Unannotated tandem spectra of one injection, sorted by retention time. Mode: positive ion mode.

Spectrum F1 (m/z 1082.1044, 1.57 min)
{"mz": [116.0393, 143.0633, 144.0714, 144.0960, 145.0754, 160.8421, 161.0992, 162.1041, 271.9679, 370.1966, 759.0345, 760.6784, 799.5400, 860.4406, 863.2534, 863.5162, 922.0482, 943.9794], "intensity": [74, 62, 999, 129, 116, 62, 516, 191, 85, 66, 72, 88, 69, 62, 69, 66, 97, 79]}

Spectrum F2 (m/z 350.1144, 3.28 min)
{"mz": [87.0106, 106.0593, 111.0254, 113.0238, 114.0261, 115.0284, 116.0257, 122.9097, 140.0569, 142.0263, 144.9575, 160.0343, 161.0362, 163.0760, 174.0491, 178.9827, 191.0747, 208.0463], "intensity": [116, 63, 82, 68, 999, 115, 113, 67, 55, 64, 59, 876, 87, 65, 73, 55, 111, 56]}

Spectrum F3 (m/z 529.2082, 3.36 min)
{"mz": [135.0582, 136.0669, 160.0716, 183.1666, 263.0691, 263.1111, 265.1243, 267.0110, 277.1299, 292.1362, 321.1193, 321.1854, 322.1336, 338.1438, 441.2109, 451.1777, 484.1835, 485.2140], "intensity": [172, 307, 157, 164, 157, 159, 231, 161, 336, 271, 999, 134, 358, 331, 177, 141, 336, 141]}

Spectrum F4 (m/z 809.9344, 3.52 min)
{"mz": [184.0096, 195.8241, 197.1226, 211.0475, 281.1045, 325.2018, 328.2263, 329.2256, 391.2330, 415.0135, 425.2603, 522.0969, 522.3277, 523.3305, 524.3291, 597.8098, 619.7079, 646.3288], "intensity": [130, 121, 127, 125, 149, 132, 123, 123, 301, 147, 171, 125, 968, 999, 182, 156, 143, 158]}

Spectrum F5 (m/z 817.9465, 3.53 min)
{"mz": [85.0123, 155.0795, 265.1624, 321.1315, 426.2780, 495.2176, 499.9021, 508.0799, 522.3280, 523.3334, 524.3375, 583.0058, 631.1468, 646.9960, 678.8386, 678.9163, 741.4586, 747.1475], "intensity": [129, 147, 117, 145, 124, 117, 136, 136, 999, 272, 226, 150, 127, 138, 152, 115, 115, 157]}

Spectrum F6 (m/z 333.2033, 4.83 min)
{"mz": [93.0564, 105.0235, 106.0220, 107.0377, 109.0526, 117.0566, 118.9787, 130.0661, 145.0533, 149.0498, 150.0535, 157.0849, 166.8601, 177.0795, 207.0354, 216.9100, 251.0602, 317.0232], "intensity": [127, 179, 127, 136, 124, 199, 133, 145, 122, 999, 273, 160, 115, 151, 149, 124, 142, 170]}

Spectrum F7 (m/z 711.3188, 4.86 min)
{"mz": [133.0876, 168.0306, 199.1486, 207.0926, 217.0682, 237.1596, 295.1577, 313.6697, 359.1728, 363.0844, 408.9012, 417.8899, 445.8158, 532.2752, 549.2670, 550.2532, 686.2967, 711.3182], "intensity": [128, 105, 159, 109, 113, 102, 102, 128, 111, 102, 102, 105, 104, 115, 104, 136, 102, 999]}

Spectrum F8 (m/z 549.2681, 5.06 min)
{"mz": [125.0815, 128.0516, 149.0964, 156.0254, 231.0553, 256.9819, 259.0735, 265.0850, 295.9063, 343.1006, 360.1607, 373.2476, 388.7597, 403.2373, 407.9694, 412.4020, 537.0098, 549.2657], "intensity": [108, 106, 121, 104, 110, 124, 108, 115, 137, 104, 102, 106, 110, 102, 100, 124, 100, 999]}

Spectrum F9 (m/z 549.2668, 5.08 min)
{"mz": [109.0173, 113.0837, 123.9722, 130.9929, 177.1260, 212.0454, 213.1207, 231.0703, 236.1627, 243.1824, 260.0759, 271.0443, 358.1113, 399.2037, 449.6690, 491.9852, 510.8533, 549.2635], "intensity": [124, 126, 111, 103, 163, 140, 109, 124, 103, 103, 118, 103, 136, 107, 120, 114, 128, 999]}

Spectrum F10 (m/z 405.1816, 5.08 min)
{"mz": [93.0565, 94.0237, 100.0631, 107.0754, 115.0263, 126.0193, 133.0900, 163.0254, 178.9855, 198.1289, 252.0556, 262.2492, 263.0789, 332.0259, 350.0356, 351.0426, 368.0483, 403.2426], "intensity": [175, 101, 89, 103, 87, 341, 92, 100, 112, 100, 203, 305, 139, 201, 999, 107, 103, 516]}

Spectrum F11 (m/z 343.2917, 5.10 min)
{"mz": [95.0385, 95.0740, 105.0233, 105.0580, 109.0941, 133.0051, 135.0720, 143.0752, 144.0447, 145.0892, 151.1009, 165.1466, 167.0764, 183.1671, 184.9737, 189.0378, 240.2260, 241.2302], "intensity": [109, 219, 116, 106, 101, 111, 106, 113, 116, 127, 102, 101, 116, 114, 135, 111, 999, 522]}

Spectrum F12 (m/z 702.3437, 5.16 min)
{"mz": [96.0666, 119.0741, 194.1808, 195.1183, 262.2469, 280.2623, 281.2630, 282.9743, 292.9353, 309.1970, 324.7368, 329.2474, 336.1948, 384.6862, 392.1613, 397.7156, 536.5859, 597.3098], "intensity": [106, 131, 108, 105, 999, 233, 146, 112, 114, 106, 134, 114, 121, 125, 108, 108, 99, 106]}

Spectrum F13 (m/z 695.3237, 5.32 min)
{"mz": [103.0462, 125.0214, 160.0816, 187.0532, 279.0586, 292.8365, 301.1439, 396.1946, 421.2409, 429.2385, 435.0900, 493.8385, 533.2697, 534.2688, 539.1166, 588.7076, 676.4896, 695.3239], "intensity": [83, 86, 87, 90, 115, 83, 95, 100, 89, 92, 94, 89, 89, 90, 97, 117, 84, 999]}

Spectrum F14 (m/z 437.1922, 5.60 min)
{"mz": [107.0707, 117.0585, 130.0367, 137.0827, 140.0547, 145.0892, 154.9347, 197.9694, 213.0772, 225.1407, 234.1720, 243.2072, 249.1019, 287.0956, 366.7091, 399.2037, 419.1508, 437.1931], "intensity": [83, 106, 90, 80, 83, 106, 78, 86, 100, 103, 95, 86, 76, 87, 78, 106, 76, 999]}

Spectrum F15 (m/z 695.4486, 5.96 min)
{"mz": [74.8963, 121.0905, 213.1208, 247.0931, 247.1761, 263.2378, 293.1328, 316.3231, 329.1791, 337.1018, 339.0257, 353.0697, 357.2014, 357.2430, 359.2168, 360.2181, 375.1858, 569.3195], "intensity": [106, 91, 104, 91, 103, 124, 97, 111, 92, 169, 91, 94, 257, 92, 999, 330, 92, 92]}

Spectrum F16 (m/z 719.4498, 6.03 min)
{"mz": [133.0739, 173.0906, 193.0799, 253.2099, 264.2053, 323.0869, 336.1474, 345.0142, 357.2090, 359.2185, 360.2178, 381.1984, 383.2175, 384.2204, 385.2318, 399.1853, 668.9828, 684.1322], "intensity": [130, 147, 118, 140, 118, 134, 132, 126, 179, 736, 210, 218, 999, 401, 348, 124, 120, 132]}

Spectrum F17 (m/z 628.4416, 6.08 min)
{"mz": [104.0960, 119.9023, 121.0939, 145.0894, 149.0886, 224.8070, 227.1499, 239.1201, 242.2821, 281.2817, 306.7588, 312.9699, 344.1253, 359.2155, 400.2573, 461.3192, 610.4272, 611.4315], "intensity": [160, 141, 134, 139, 209, 174, 158, 146, 167, 130, 134, 146, 155, 417, 144, 130, 999, 179]}

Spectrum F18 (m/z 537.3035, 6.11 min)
{"mz": [104.0955, 105.0998, 131.8818, 132.0902, 159.0320, 173.0684, 175.1473, 176.9806, 245.2079, 261.2346, 263.0757, 267.1378, 284.1661, 314.8610, 335.1533, 351.1486, 381.1893, 537.3024], "intensity": [213, 46, 37, 38, 36, 51, 38, 46, 40, 38, 39, 45, 39, 40, 42, 38, 50, 999]}

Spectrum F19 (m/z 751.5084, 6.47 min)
{"mz": [109.0838, 111.0297, 159.1022, 167.0323, 241.0574, 249.0956, 254.8164, 295.2262, 343.1798, 371.2014, 387.2475, 388.2546, 407.2310, 468.1152, 486.6570, 511.7074, 599.0457, 633.0816], "intensity": [120, 123, 141, 108, 123, 125, 120, 127, 168, 125, 999, 155, 143, 106, 120, 116, 118, 127]}

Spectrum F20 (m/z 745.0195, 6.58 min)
{"mz": [86.0845, 104.0958, 105.1016, 445.2703, 446.2686, 447.2704, 465.4099, 468.1112, 482.3611, 496.3628, 501.3375, 501.8264, 501.8382, 504.3431, 505.3439, 506.3538, 586.4726, 742.5057], "intensity": [43, 263, 64, 146, 61, 56, 46, 46, 54, 62, 42, 64, 53, 999, 433, 106, 46, 63]}

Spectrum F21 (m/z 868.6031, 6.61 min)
{"mz": [104.0949, 104.1134, 116.0971, 207.0813, 301.9243, 423.2264, 437.1161, 445.2687, 446.2639, 461.2374, 504.3410, 505.3444, 506.3492, 507.3445, 518.3538, 520.3140, 603.2175, 835.2575], "intensity": [329, 87, 61, 56, 59, 83, 64, 316, 114, 85, 999, 432, 79, 69, 67, 83, 62, 62]}

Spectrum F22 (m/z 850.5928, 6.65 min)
{"mz": [104.0956, 105.1008, 175.0894, 177.1076, 184.0611, 187.1431, 268.2143, 330.9777, 346.1967, 445.2643, 446.2653, 460.3716, 464.3939, 502.7313, 504.3409, 505.3438, 506.3480, 539.4126], "intensity": [284, 96, 95, 89, 89, 89, 89, 86, 86, 385, 93, 102, 87, 93, 999, 277, 114, 90]}

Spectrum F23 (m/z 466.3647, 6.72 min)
{"mz": [81.0594, 108.9946, 150.0577, 151.0057, 166.0908, 168.0695, 169.0727, 220.9695, 244.9932, 264.0633, 273.1463, 291.0163, 321.1961, 343.1858, 362.1744, 371.1703, 448.3542, 466.3629], "intensity": [139, 135, 591, 129, 162, 999, 146, 106, 142, 108, 106, 108, 112, 123, 125, 121, 181, 350]}

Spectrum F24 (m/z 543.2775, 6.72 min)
{"mz": [107.9468, 131.9778, 144.8213, 147.0062, 148.0075, 149.0916, 165.0167, 226.9730, 240.0894, 244.9883, 247.2043, 251.1550, 282.2359, 337.1014, 344.2063, 367.2387, 422.1762, 543.2733], "intensity": [134, 188, 145, 999, 255, 163, 751, 134, 132, 148, 174, 143, 134, 185, 125, 125, 145, 161]}

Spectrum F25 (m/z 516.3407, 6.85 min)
{"mz": [86.0822, 87.0835, 104.0933, 105.0948, 123.0003, 141.0612, 146.9704, 156.0926, 192.8481, 347.1817, 353.3015, 373.2272, 430.7230, 445.2877, 457.2679, 457.3272, 458.2698, 459.2821], "intensity": [256, 149, 598, 121, 137, 123, 235, 135, 164, 131, 123, 147, 141, 127, 999, 123, 403, 217]}

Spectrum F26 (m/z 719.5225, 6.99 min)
{"mz": [113.0480, 139.0639, 195.0909, 234.1147, 281.1387, 284.9312, 285.7068, 353.2424, 371.1623, 371.2540, 372.1627, 372.2563, 373.9514, 375.2448, 389.2659, 393.2429, 401.2516, 681.2459], "intensity": [50, 35, 38, 34, 37, 38, 32, 130, 88, 999, 79, 294, 41, 62, 43, 34, 33, 33]}

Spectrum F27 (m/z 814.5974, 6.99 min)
{"mz": [142.0179, 154.9979, 294.3112, 312.3184, 349.2698, 350.2779, 411.2469, 423.3253, 425.3049, 448.3189, 449.2442, 449.3256, 466.3304, 467.3347, 468.3375, 469.3469, 488.3130, 489.3146], "intensity": [57, 60, 155, 131, 835, 118, 48, 45, 51, 131, 58, 51, 999, 357, 100, 69, 73, 56]}

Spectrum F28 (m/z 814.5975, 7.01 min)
{"mz": [203.0620, 294.3103, 295.3117, 312.3215, 349.2720, 350.2732, 371.2156, 371.2539, 393.2375, 424.3157, 445.2664, 448.3165, 449.3140, 466.3282, 467.3307, 488.3087, 510.2876, 778.4475], "intensity": [124, 307, 193, 207, 701, 350, 130, 201, 158, 126, 240, 201, 133, 999, 226, 170, 143, 131]}

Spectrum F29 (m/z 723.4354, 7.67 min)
{"mz": [131.0589, 138.8972, 258.8112, 284.2867, 345.9623, 347.1888, 352.9023, 367.2042, 371.1485, 371.2455, 373.2088, 374.2112, 395.2498, 453.9831, 491.1302, 499.0963, 546.3877, 558.9397], "intensity": [61, 70, 66, 72, 62, 67, 130, 82, 81, 74, 999, 205, 85, 68, 87, 64, 77, 90]}

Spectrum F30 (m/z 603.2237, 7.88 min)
{"mz": [220.1370, 259.1377, 375.2151, 483.1792, 488.2223, 498.2013, 499.2103, 500.2126, 526.1871, 527.2101, 528.2122, 529.1886, 530.1824, 543.2044, 544.2122, 545.2194, 548.2055, 603.2253], "intensity": [169, 241, 148, 152, 179, 973, 999, 223, 219, 630, 337, 341, 175, 265, 325, 203, 160, 855]}

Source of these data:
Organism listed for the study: Porites
MS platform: maXis
This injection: method: maXis QTOF
Project: Coral Interface Metabolomics
Accession: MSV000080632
